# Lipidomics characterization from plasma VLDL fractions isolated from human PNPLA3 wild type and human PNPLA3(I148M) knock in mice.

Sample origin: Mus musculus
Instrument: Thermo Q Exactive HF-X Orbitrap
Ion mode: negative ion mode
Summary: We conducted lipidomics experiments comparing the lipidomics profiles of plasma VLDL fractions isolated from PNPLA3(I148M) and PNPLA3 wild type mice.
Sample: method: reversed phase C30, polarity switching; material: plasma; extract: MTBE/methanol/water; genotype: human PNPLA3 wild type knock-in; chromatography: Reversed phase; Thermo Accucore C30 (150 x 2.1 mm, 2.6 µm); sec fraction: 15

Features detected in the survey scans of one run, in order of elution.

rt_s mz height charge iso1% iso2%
1609 334.8980 7.2e4 - - -
1609 253.0828 5.3e4 - - -
1609 335.8915 5.0e4 - - -
1618 248.9056 9.4e4 - - -
1619 249.0457 2.2e5 - - -
1625 249.0019 8.5e4 - - -
1626 225.8973 9.3e4 - - -
1626 248.9411 8.6e4 - - -
1627 249.0419 1.9e5 - - -
1628 227.7934 5.4e4 - - -
1633 326.8659 5.7e4 - - -
1636 299.9193 2.2e5 - - -
1636 209.9267 2.0e5 - - -
1636 248.8499 1.2e5 - - -
1636 247.9833 1.1e5 - - -
1636 273.0344 8.8e4 - - -
1636 239.9029 8.1e4 - - -
1636 260.9163 7.1e4 - - -
1637 229.9374 2.0e5 - - -
1637 250.9811 1.2e5 - - -
1637 224.9793 1.0e5 - - -
1637 210.8975 9.6e4 - - -
1637 256.8813 7.8e4 - - -
1641 249.0064 1.0e5 - - -
1652 224.9778 7.5e4 - - -
1653 248.9496 8.4e4 - - -
1658 346.9969 5.5e4 - - -
1659 273.0343 5.3e4 - - -
1660 249.0496 2.2e5 - - -
1660 335.8919 5.0e4 - - -
1662 215.8683 6.4e4 - - -
1663 249.0417 1.8e5 - - -
1663 248.9448 1.1e5 - - -
1668 326.9037 5.4e4 - - -
1687 242.1764 5.5e4 - - -
1687 438.8079 5.5e4 - - -
1689 249.0021 1.3e5 - - -
1689 249.9637 5.0e4 - - -
1689 359.9028 5.0e4 - - -
1690 209.9265 7.5e4 - - -
1690 269.9170 6.3e4 - - -
1694 249.0412 1.8e5 - - -
1696 224.9777 9.8e4 - - -
1697 394.8911 5.6e4 - - -
1699 248.9053 2.0e5 - - -
1700 284.9432 5.5e4 - - -
1701 390.8722 6.9e4 - - -
1701 235.9332 5.1e4 - - -
1710 303.9141 2.1e5 1 25 -
1710 312.9203 1.6e5 - - -
1710 237.9306 1.5e5 - - -
1710 260.9163 1.2e5 - - -
1710 249.1184 5.1e4 - - -
1710 239.9029 6.3e4 - - -
1711 232.9317 2.0e5 - - -
1711 227.0283 1.9e5 - - -
1711 311.1690 1.7e5 - - -
1711 249.0063 1.6e5 - - -
1711 248.9449 1.5e5 - - -
1711 247.1053 1.1e5 - - -
1711 250.9809 1.0e5 - - -
1711 249.2140 6.2e4 - - -
1711 272.0508 6.1e4 - - -
1711 244.0554 5.3e4 - - -
1711 250.8476 5.1e4 - - -
1712 258.9164 5.8e4 - - -
1713 224.9815 1.0e5 - - -
1713 356.8881 5.9e4 - - -
1713 444.7711 5.5e4 - - -
1718 249.9634 5.1e4 - - -
1719 217.8654 1.6e5 - - -
1719 205.8395 1.2e5 - - -
1720 390.8714 8.5e4 - - -
1720 328.9043 6.2e4 - - -
1720 299.9194 5.0e4 - - -
1722 303.9142 1.3e5 - - -
1722 248.9495 1.1e5 - - -
1722 273.0343 6.8e4 - - -
1724 572.8880 5.5e4 - - -
1725 249.0032 1.3e5 - - -
1726 235.9331 5.1e4 - - -
1729 215.8682 1.4e5 - - -
1729 209.9266 1.2e5 - - -
1729 456.7978 5.2e4 - - -
1731 250.9809 6.6e4 - - -
